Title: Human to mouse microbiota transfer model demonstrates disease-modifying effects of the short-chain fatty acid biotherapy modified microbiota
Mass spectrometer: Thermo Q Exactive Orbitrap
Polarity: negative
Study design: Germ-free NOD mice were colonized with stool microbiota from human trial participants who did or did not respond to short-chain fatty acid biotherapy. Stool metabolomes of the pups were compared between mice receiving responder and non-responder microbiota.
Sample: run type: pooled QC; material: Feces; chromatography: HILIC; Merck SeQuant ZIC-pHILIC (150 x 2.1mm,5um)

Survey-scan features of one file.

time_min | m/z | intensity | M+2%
11.47 | 185.0930 | 3.3e6 | -
11.51 | 146.9658 | 2.6e6 | -
11.58 | 332.1461 | 4.6e5 | -
11.62 | 203.0825 | 2.4e6 | -
11.64 | 157.0253 | 6.4e5 | 4
11.67 | 215.1036 | 3.2e6 | 2
11.84 | 228.9316 | 1.3e6 | -
11.86 | 400.8673 | 1.1e6 | -
11.86 | 294.9033 | 7.8e5 | -
11.94 | 188.9391 | 1.3e6 | -
11.94 | 334.8959 | 9.2e5 | -
11.94 | 225.0991 | 5.7e5 | -
12.00 | 122.9675 | 1.2e6 | -
12.08 | 140.9780 | 6.8e5 | -
12.19 | 100.9855 | 5.9e6 | -
12.19 | 184.9678 | 1.6e6 | -
12.21 | 128.0716 | 1.8e6 | -
12.21 | 206.9497 | 7.3e5 | -
12.34 | 162.9599 | 9.5e5 | -
12.38 | 116.0716 | 8.5e6 | -
12.54 | 166.9572 | 7.4e5 | -
12.59 | 144.9753 | 2.6e6 | -
12.68 | 114.0559 | 2.4e6 | -
12.86 | 245.0430 | 5.5e5 | -
12.94 | 135.0298 | 1.0e6 | -
13.05 | 383.1138 | 9.5e5 | -
13.08 | 180.0664 | 4.2e6 | 1
13.08 | 202.0483 | 6.6e5 | -
13.10 | 179.0559 | 8.4e5 | 3
13.13 | 325.1150 | 4.6e5 | -
13.25 | 132.8677 | 1.3e6 | -
13.25 | 134.8652 | 1.3e6 | -
13.25 | 136.8627 | 5.1e5 | -
13.35 | 244.1664 | 4.6e5 | -
13.40 | 228.0988 | 8.3e5 | -
13.43 | 222.9147 | 4.3e5 | -
13.46 | 175.0721 | 6.2e5 | -
13.51 | 156.9430 | 8.9e5 | -
13.65 | 740.4928 | 6.0e5 | -
13.71 | 346.0552 | 1.7e6 | 3
13.71 | 562.0342 | 1.2e6 | 6
13.71 | 724.0753 | 9.9e5 | -
13.73 | 540.0518 | 8.1e6 | 4
13.73 | 684.0824 | 3.8e6 | 6
13.74 | 662.1008 | 4.0e7 | 6
13.79 | 662.1457 | 4.7e5 | -
13.82 | 231.0982 | 7.4e5 | -
13.84 | 121.0405 | 1.5e6 | -
13.90 | 140.9655 | 4.4e5 | -
13.91 | 90.9712 | 1.3e6 | -
13.93 | 488.2355 | 7.6e5 | -
13.96 | 195.0507 | 1.1e6 | -
13.96 | 373.2083 | 4.5e5 | -
14.04 | 471.1043 | 1.6e6 | 4
14.04 | 412.0309 | 6.7e5 | -
14.04 | 245.0777 | 4.4e5 | -
14.07 | 181.0716 | 2.2e6 | 2
14.10 | 318.0955 | 4.2e5 | -
14.15 | 217.0481 | 9.7e5 | -
14.19 | 663.0849 | 9.5e5 | -
14.32 | 218.0667 | 6.5e5 | -
14.33 | 275.0881 | 8.1e5 | -
14.35 | 152.5344 | 2.2e6 | -
14.35 | 249.0548 | 5.8e5 | -
14.37 | 134.8651 | 1.5e6 | -
14.37 | 169.8338 | 6.2e5 | -
14.37 | 136.8627 | 5.9e5 | -
14.37 | 131.0460 | 4.2e5 | -
14.38 | 715.4711 | 9.9e5 | -
14.38 | 167.8364 | 4.6e5 | -
14.41 | 306.0760 | 6.8e7 | 4
14.41 | 132.8676 | 1.5e6 | -
14.41 | 172.8303 | 1.4e6 | -
14.41 | 364.0356 | 7.4e5 | -
14.41 | 174.8280 | 6.4e5 | -
14.41 | 329.1522 | 5.2e5 | -
14.41 | 166.0274 | 4.3e5 | -
14.43 | 328.0582 | 4.1e6 | 4
14.43 | 231.0618 | 2.8e6 | -
14.43 | 272.0885 | 2.5e6 | -
14.43 | 713.4725 | 2.4e6 | -
14.43 | 170.8329 | 2.0e6 | -
14.43 | 168.8360 | 1.3e6 | -
14.43 | 261.1371 | 9.6e5 | -
14.43 | 386.0170 | 9.4e5 | -
14.43 | 275.0536 | 6.9e5 | -
14.44 | 130.0507 | 2.3e6 | -
14.44 | 188.0561 | 2.0e6 | -
14.44 | 371.2179 | 1.7e6 | -
14.44 | 96.9723 | 4.4e5 | -
14.44 | 288.0659 | 4.1e5 | -
14.46 | 90.9711 | 9.6e5 | -
14.47 | 195.0507 | 5.8e6 | 2
14.49 | 261.0724 | 1.1e7 | 2
14.49 | 178.8419 | 5.6e5 | -
14.49 | 176.8429 | 4.9e5 | -
14.50 | 118.9515 | 7.1e5 | -
14.50 | 190.0386 | 6.9e5 | -
14.50 | 96.9762 | 4.3e5 | -
14.52 | 154.0619 | 1.2e7 | -
14.52 | 118.0508 | 3.7e6 | -
14.52 | 92.9278 | 2.7e6 | -
14.53 | 98.9666 | 1.5e7 | -
14.53 | 197.8077 | 8.1e6 | -
14.53 | 195.8106 | 6.6e6 | -
14.53 | 199.8047 | 4.0e6 | -
14.53 | 160.8418 | 2.8e6 | -
14.53 | 162.8388 | 2.5e6 | -
14.53 | 201.8018 | 9.0e5 | -
14.55 | 96.9696 | 3.7e7 | -
14.55 | 215.0325 | 6.6e6 | -
14.55 | 208.9342 | 3.6e6 | -
14.55 | 217.0293 | 2.2e6 | -
14.55 | 246.0617 | 1.9e6 | -
14.55 | 286.9116 | 5.1e5 | -
14.55 | 212.0205 | 5.1e5 | -
14.55 | 209.9338 | 4.4e5 | -
14.59 | 94.9249 | 2.0e6 | -
14.59 | 97.9730 | 4.9e5 | -
14.59 | 216.0358 | 4.6e5 | -
14.59 | 152.8833 | 4.2e5 | -
14.59 | 312.9081 | 4.2e5 | 54
14.59 | 150.8863 | 4.1e5 | -
14.61 | 130.0619 | 4.5e5 | -
14.63 | 210.9312 | 1.5e6 | -
14.64 | 108.9372 | 6.4e5 | -
14.64 | 96.9720 | 5.2e5 | -
14.78 | 247.0932 | 2.8e6 | 3
14.81 | 489.3021 | 2.1e6 | -
14.81 | 193.0648 | 5.0e5 | -
14.83 | 88.0402 | 5.1e5 | -
14.84 | 102.0558 | 1.1e6 | -
14.84 | 715.4710 | 9.4e5 | 13
14.86 | 204.0041 | 1.7e6 | 33
14.87 | 487.3047 | 6.3e6 | -
14.87 | 713.4724 | 2.3e6 | -
14.87 | 110.9850 | 8.0e5 | -
14.87 | 146.0336 | 6.4e5 | -
14.87 | 490.3051 | 6.3e5 | -
14.87 | 146.0361 | 5.5e5 | -
14.87 | 225.9861 | 5.5e5 | -
14.89 | 315.0812 | 1.5e6 | 4
14.90 | 146.0456 | 8.0e7 | 1
14.90 | 128.0351 | 5.3e6 | -
14.90 | 168.0275 | 4.1e6 | -
14.90 | 102.0558 | 1.3e6 | -
14.90 | 202.0030 | 8.2e5 | -
14.90 | 186.0254 | 7.2e5 | -
14.90 | 337.0646 | 6.9e5 | -
14.90 | 359.0441 | 6.1e5 | -
14.93 | 146.0580 | 6.6e5 | -
14.93 | 146.0248 | 6.5e5 | -
14.95 | 304.1146 | 7.3e5 | -
14.96 | 242.1507 | 1.9e6 | -
14.96 | 301.0529 | 8.7e5 | 12
14.96 | 208.0200 | 4.4e5 | -
14.98 | 150.0227 | 1.0e6 | -
14.98 | 181.0382 | 4.3e5 | -
15.00 | 203.0201 | 6.7e5 | -
15.00 | 314.0974 | 6.3e5 | -
15.01 | 145.0570 | 6.0e5 | -
15.04 | 145.0499 | 4.4e5 | -
15.07 | 145.0616 | 5.3e7 | 1
15.07 | 167.0435 | 3.4e6 | -
15.07 | 127.0511 | 2.0e6 | -
15.07 | 229.0438 | 7.6e5 | -
15.07 | 207.0360 | 5.5e5 | -
15.07 | 291.1307 | 5.3e5 | -
15.09 | 313.1128 | 1.6e6 | -
15.09 | 428.0254 | 8.6e5 | 4
15.10 | 487.0992 | 2.5e6 | -
15.10 | 325.1248 | 7.6e5 | -
15.10 | 201.0191 | 6.0e5 | -
15.13 | 429.0569 | 7.6e5 | -
15.17 | 123.9019 | 1.0e6 | -
15.20 | 171.0061 | 5.5e6 | -
15.20 | 531.2542 | 5.0e5 | 88
15.21 | 192.9884 | 4.7e5 | -
15.26 | 115.0035 | 5.2e5 | -
15.27 | 132.0300 | 1.9e7 | 1
15.27 | 154.0119 | 1.1e6 | -
15.29 | 244.0588 | 4.3e6 | -
15.29 | 298.0693 | 2.9e6 | -
15.29 | 334.0329 | 1.7e6 | 3
15.29 | 243.0983 | 1.7e6 | -
15.29 | 606.0732 | 1.6e6 | 6
15.29 | 290.0432 | 9.3e5 | -
15.29 | 211.0010 | 8.2e5 | -
15.29 | 88.0402 | 4.3e5 | -
15.29 | 148.5311 | 4.1e5 | -
15.31 | 90.9712 | 1.8e6 | -
15.35 | 182.0585 | 1.5e6 | -
15.38 | 131.0460 | 1.5e7 | 1
15.38 | 514.3239 | 2.1e6 | -
15.38 | 113.0355 | 1.4e6 | -
15.38 | 451.3282 | 1.1e6 | 7
15.38 | 323.0280 | 8.5e5 | -
15.38 | 153.0279 | 7.8e5 | -
15.38 | 114.0195 | 6.7e5 | -
15.38 | 225.1606 | 6.6e5 | -
15.38 | 285.0813 | 4.6e5 | -
15.40 | 102.0558 | 1.5e6 | -
15.40 | 740.4931 | 5.5e5 | -
15.40 | 513.3284 | 5.1e5 | -
15.46 | 261.0377 | 3.4e6 | 3
15.51 | 259.0221 | 4.7e5 | -
15.57 | 125.8997 | 6.3e5 | -
15.62 | 122.9674 | 4.7e5 | -
15.63 | 347.0394 | 1.6e6 | 3
15.68 | 229.0826 | 1.4e7 | 1
15.68 | 251.0647 | 8.2e5 | -
15.68 | 515.3270 | 5.9e5 | -
15.68 | 203.0671 | 5.3e5 | -
15.70 | 117.0192 | 3.6e6 | 1
15.70 | 90.9712 | 2.0e6 | -
15.73 | 147.0297 | 1.5e6 | -
15.82 | 222.9147 | 4.2e5 | -
15.84 | 184.9677 | 5.8e5 | -
15.85 | 134.0471 | 5.4e5 | -
15.93 | 229.0116 | 7.8e5 | -
15.96 | 104.0352 | 4.5e6 | 2
16.03 | 286.0784 | 4.3e5 | -
16.04 | 96.9695 | 1.2e6 | -
16.07 | 158.0251 | 7.4e5 | -
16.09 | 317.0574 | 2.3e6 | 4
16.12 | 276.9881 | 1.8e6 | 2
16.17 | 140.0117 | 8.1e6 | 1
16.19 | 387.1169 | 7.0e5 | 3
16.23 | 259.0222 | 1.2e6 | -
16.25 | 116.9594 | 5.0e5 | -
16.26 | 96.9695 | 1.2e6 | -
16.28 | 172.9577 | 4.7e5 | -
16.30 | 445.0524 | 6.0e6 | 3
16.30 | 101.0242 | 9.9e5 | -
16.31 | 145.0141 | 6.5e6 | 1
16.31 | 467.0346 | 5.6e5 | 3
16.47 | 289.0327 | 1.5e6 | 3
16.57 | 180.9516 | 8.3e5 | -
16.58 | 152.9269 | 1.1e6 | -
16.58 | 136.9494 | 7.6e5 | -
16.58 | 174.9467 | 4.7e5 | -
16.60 | 96.9694 | 3.1e7 | -
16.60 | 194.9462 | 6.1e6 | -
16.60 | 176.9356 | 1.9e6 | -
16.60 | 292.9231 | 1.3e6 | -
16.61 | 136.9619 | 8.0e5 | -
16.61 | 314.9057 | 5.9e5 | -
16.63 | 216.9279 | 1.5e6 | -
16.66 | 118.9514 | 1.1e6 | -
16.66 | 230.9908 | 9.5e5 | -
16.69 | 158.9438 | 5.1e5 | -
16.71 | 133.0140 | 5.7e7 | 1
16.71 | 565.0467 | 2.5e6 | 5
16.72 | 115.0035 | 5.0e6 | 1
16.74 | 133.0246 | 4.2e5 | -
16.75 | 90.9712 | 1.6e6 | -
16.75 | 742.0672 | 5.4e5 | -
16.83 | 217.1191 | 5.8e5 | -
16.91 | 189.0515 | 1.3e6 | -
17.13 | 259.0223 | 2.9e6 | 3
17.35 | 175.0358 | 6.9e6 | 1
17.35 | 132.0301 | 3.0e6 | 1
17.37 | 94.9805 | 3.8e6 | -
17.37 | 611.1439 | 2.4e6 | 14
17.37 | 338.0661 | 7.4e5 | -
17.39 | 305.0686 | 6.5e5 | -
17.42 | 514.3242 | 1.3e6 | -
17.42 | 487.3052 | 6.5e5 | 38
17.43 | 179.0559 | 2.2e6 | 2
18.03 | 172.9578 | 5.0e5 | -
18.25 | 96.9695 | 1.9e6 | -
18.45 | 96.9695 | 1.7e6 | -
18.62 | 354.0610 | 1.2e6 | 5
18.78 | 158.9344 | 4.5e5 | -
18.80 | 118.9419 | 1.6e6 | -
18.81 | 96.9600 | 7.4e6 | -
18.81 | 96.9694 | 1.4e6 | -
18.81 | 152.9175 | 5.5e5 | -
18.85 | 216.9092 | 4.5e5 | -
19.07 | 96.9695 | 1.3e6 | -
19.82 | 96.9600 | 1.6e6 | -
19.84 | 96.9695 | 1.1e6 | -
19.98 | 96.9696 | 1.0e6 | -
20.19 | 96.9695 | 1.0e6 | -
20.67 | 96.9695 | 9.0e5 | -
21.10 | 96.9695 | 7.6e5 | -
21.39 | 96.9695 | 6.9e5 | -
21.45 | 131.0824 | 6.1e5 | -
21.53 | 116.9284 | 2.0e6 | -
21.58 | 194.9056 | 7.6e5 | -
21.60 | 90.9712 | 3.4e6 | -
21.76 | 140.9655 | 5.1e5 | -
21.84 | 90.9712 | 3.3e6 | -
22.15 | 96.9696 | 8.5e5 | -
22.18 | 94.9805 | 3.0e6 | -
22.18 | 514.3240 | 5.3e5 | -
22.19 | 145.0981 | 3.6e6 | -
22.19 | 487.3051 | 5.5e5 | 40
22.21 | 96.9695 | 8.6e5 | -
22.26 | 172.9577 | 5.0e5 | -
23.47 | 173.1042 | 3.3e6 | -
23.63 | 96.9695 | 6.3e5 | -
23.76 | 96.9599 | 6.0e5 | -
24.12 | 96.9695 | 6.3e5 | -
24.28 | 96.9695 | 6.0e5 | -
24.40 | 96.9695 | 5.9e5 | -
24.72 | 96.9695 | 5.8e5 | -
26.16 | 134.9610 | 5.1e5 | -
26.21 | 148.9617 | 5.8e5 | -
26.42 | 90.9712 | 3.7e6 | -
26.90 | 156.9430 | 1.4e6 | -
26.90 | 222.9147 | 4.9e5 | -
27.06 | 146.9657 | 1.1e6 | -
27.06 | 167.9314 | 7.2e5 | -
27.12 | 293.1754 | 2.7e6 | 2
27.12 | 96.9695 | 2.1e6 | -
27.12 | 98.9666 | 7.9e5 | -
27.14 | 235.9531 | 2.1e6 | -
27.14 | 208.9342 | 1.5e6 | -
27.14 | 236.1049 | 7.5e5 | -
27.14 | 313.9304 | 6.6e5 | 11
27.14 | 210.9311 | 6.3e5 | -
27.14 | 98.0245 | 5.7e5 | -
27.14 | 232.9242 | 5.5e5 | -
27.14 | 113.0354 | 4.9e5 | -
27.14 | 99.0198 | 4.4e5 | -
27.14 | 166.9834 | 4.4e5 | -
27.14 | 286.9114 | 4.4e5 | -
27.15 | 256.9189 | 3.4e6 | -
27.15 | 258.9158 | 1.4e6 | -
27.15 | 334.8961 | 1.3e6 | 53
27.15 | 154.9470 | 6.6e5 | -
27.17 | 94.9804 | 3.3e7 | 4
27.17 | 172.9575 | 2.0e6 | -
27.17 | 95.9799 | 1.6e6 | -
27.17 | 254.8815 | 7.3e5 | -
27.17 | 252.8836 | 7.1e5 | -
27.18 | 122.0358 | 7.8e5 | -
27.18 | 125.0354 | 5.1e5 | -
27.18 | 107.0248 | 4.5e5 | -
27.18 | 111.0198 | 4.3e5 | -
27.18 | 276.9312 | 4.2e5 | -
27.20 | 109.0405 | 1.1e6 | -
27.20 | 136.0513 | 6.7e5 | -
27.25 | 106.0408 | 1.5e6 | -
27.28 | 199.1700 | 1.7e6 | -
27.31 | 533.2520 | 4.3e5 | -
27.34 | 531.2539 | 5.2e5 | -
27.35 | 166.0540 | 6.6e6 | 6
27.44 | 381.2024 | 5.9e5 | -
27.46 | 255.2325 | 2.2e7 | -
27.46 | 451.3279 | 1.6e7 | -
27.46 | 225.1604 | 1.2e7 | -
27.46 | 513.3281 | 1.0e7 | -
27.46 | 283.2637 | 9.6e6 | 2
27.46 | 487.3047 | 3.8e6 | 37
27.46 | 235.1210 | 2.4e6 | -
27.46 | 114.9360 | 1.2e6 | -
27.46 | 235.1699 | 1.2e6 | -
27.46 | 237.1239 | 8.7e5 | -
27.46 | 220.1465 | 6.2e5 | -
27.46 | 288.1559 | 5.2e5 | -
27.46 | 276.1965 | 4.8e5 | -
27.48 | 514.3243 | 1.2e7 | -
27.48 | 739.4963 | 7.2e6 | -
27.48 | 253.0096 | 3.8e6 | -
27.48 | 221.1543 | 2.5e6 | -
27.48 | 292.1914 | 1.3e6 | -
27.49 | 677.4951 | 5.7e6 | 10
27.49 | 250.1444 | 5.2e5 | -
27.49 | 495.3220 | 4.6e5 | -
27.49 | 507.0262 | 4.6e5 | -
27.51 | 227.2012 | 8.2e6 | -
27.51 | 205.1593 | 1.3e6 | -
27.51 | 453.3338 | 7.3e5 | -
27.51 | 204.3331 | 5.4e5 | -
27.52 | 265.1473 | 6.5e5 | -
27.52 | 233.1543 | 4.7e5 | -
27.55 | 228.2045 | 1.3e6 | -
27.55 | 473.3100 | 5.8e5 | -
27.66 | 106.0408 | 8.9e5 | -
27.94 | 106.0408 | 8.3e5 | -
28.21 | 537.2866 | 5.7e5 | -
28.31 | 535.2879 | 1.5e6 | -
28.37 | 740.4974 | 3.5e6 | -
28.40 | 536.2911 | 4.9e5 | -
28.41 | 515.3271 | 3.4e6 | -
28.49 | 106.0409 | 7.8e5 | -
28.49 | 516.3296 | 6.9e5 | -
28.61 | 106.0408 | 2.0e6 | -
28.63 | 114.9361 | 1.5e6 | 56
28.63 | 150.0016 | 1.1e6 | -
28.75 | 106.0409 | 2.1e6 | 2
28.99 | 106.0409 | 1.7e6 | -
29.13 | 146.9657 | 1.5e6 | -
30.02 | 106.0409 | 1.1e6 | -
30.41 | 106.0408 | 8.1e5 | -
30.97 | 106.0409 | 1.4e6 | -
31.09 | 106.0409 | 1.1e6 | -
31.34 | 106.0409 | 1.1e6 | -
31.58 | 106.0409 | 1.2e6 | -
